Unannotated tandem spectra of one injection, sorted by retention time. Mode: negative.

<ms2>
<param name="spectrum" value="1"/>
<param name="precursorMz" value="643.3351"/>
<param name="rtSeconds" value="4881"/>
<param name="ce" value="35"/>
<productMz>625.5824 249.2882 597.3624 489.3130 521.0858 626.5676 533.4665 307.1263 563.2906 635.0579</productMz>
<RelativeIntensity>100 83 56 53 49 44 44 41 41 38</RelativeIntensity>
</ms2>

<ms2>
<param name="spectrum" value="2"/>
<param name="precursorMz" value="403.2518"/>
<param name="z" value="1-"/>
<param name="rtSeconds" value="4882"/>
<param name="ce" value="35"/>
<productMz>357.1235 339.3695 385.1250 387.2316 341.3552 359.2564 343.4123 367.2187 326.0735 313.2737</productMz>
<RelativeIntensity>100 97 53 32 7 7 6 4 4 3</RelativeIntensity>
</ms2>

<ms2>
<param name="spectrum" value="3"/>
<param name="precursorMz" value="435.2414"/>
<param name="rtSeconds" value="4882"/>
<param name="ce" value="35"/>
<productMz>417.4330 416.4944 391.2842 388.7306 399.3029 287.3394 300.9867 265.2427 206.2156 403.9404</productMz>
<RelativeIntensity>100 58 57 49 44 28 26 19 17 15</RelativeIntensity>
</ms2>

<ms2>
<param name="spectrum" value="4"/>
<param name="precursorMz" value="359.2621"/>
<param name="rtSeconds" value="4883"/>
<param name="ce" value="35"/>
<productMz>341.3435 343.3304 325.2678 245.1577</productMz>
<RelativeIntensity>100 5 1 1</RelativeIntensity>
</ms2>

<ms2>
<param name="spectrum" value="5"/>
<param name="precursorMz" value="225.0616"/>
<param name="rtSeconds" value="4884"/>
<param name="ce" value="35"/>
<productMz>207.0474 179.0597 209.0692 181.0869 197.2034</productMz>
<RelativeIntensity>100 6 4 3 1</RelativeIntensity>
</ms2>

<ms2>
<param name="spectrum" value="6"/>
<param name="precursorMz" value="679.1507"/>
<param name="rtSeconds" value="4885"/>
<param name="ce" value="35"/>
<productMz>635.2899 612.9810 506.4738 397.1243 295.1868 662.8837 594.9369 325.3857 660.7670 651.1771</productMz>
<RelativeIntensity>100 6 3 3 3 3 2 2 2 2</RelativeIntensity>
</ms2>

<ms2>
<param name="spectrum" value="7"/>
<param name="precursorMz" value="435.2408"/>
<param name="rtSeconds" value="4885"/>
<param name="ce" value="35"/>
<productMz>417.3590 391.3417 389.3429 416.4276 388.6893 399.3347 350.8972 395.7813 355.3619 367.0878</productMz>
<RelativeIntensity>100 75 36 27 27 25 23 17 16 15</RelativeIntensity>
</ms2>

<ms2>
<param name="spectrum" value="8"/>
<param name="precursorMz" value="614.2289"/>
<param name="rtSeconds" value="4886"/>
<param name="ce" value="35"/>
<productMz>595.5244 473.2562 336.9634 538.1870 353.2614 263.1163 326.9950 500.2638 598.2196 576.6628</productMz>
<RelativeIntensity>100 83 32 30 29 29 28 28 27 24</RelativeIntensity>
</ms2>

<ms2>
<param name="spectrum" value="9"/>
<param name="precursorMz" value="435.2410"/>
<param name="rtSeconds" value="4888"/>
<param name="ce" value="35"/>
<productMz>417.4966 416.8080 389.1973 391.0360 301.1020 388.3984 371.3265 152.9148 276.2930 337.0858</productMz>
<RelativeIntensity>100 55 22 19 10 8 7 7 7 6</RelativeIntensity>
</ms2>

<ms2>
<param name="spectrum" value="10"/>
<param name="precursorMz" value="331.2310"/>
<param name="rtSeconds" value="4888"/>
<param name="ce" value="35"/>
<productMz>313.2942 285.0560 315.2661 249.1939 251.2420 269.2231</productMz>
<RelativeIntensity>100 5 3 3 2 1</RelativeIntensity>
</ms2>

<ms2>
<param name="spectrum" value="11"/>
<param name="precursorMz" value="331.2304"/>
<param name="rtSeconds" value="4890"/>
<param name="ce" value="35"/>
<productMz>313.2892 285.1209 249.1923 251.2665 287.2794 269.2599 315.2732</productMz>
<RelativeIntensity>100 8 4 2 2 2 2</RelativeIntensity>
</ms2>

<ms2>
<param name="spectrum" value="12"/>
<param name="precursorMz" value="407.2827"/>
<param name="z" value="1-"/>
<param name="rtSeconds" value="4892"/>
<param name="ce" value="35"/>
<productMz>389.3316 343.3369 361.3971 329.3211</productMz>
<RelativeIntensity>100 9 3 3</RelativeIntensity>
</ms2>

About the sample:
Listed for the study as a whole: Petroselinum crispum, blank sample
Mass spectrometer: LTQ-FT (Thermo Fisher Scientific)
Sample: tissue: shoot; cultivar: Paramount; treatment: cultivation shelf grown; organism: Petroselinum crispum
Data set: LC-MS analysis of parsley
Repository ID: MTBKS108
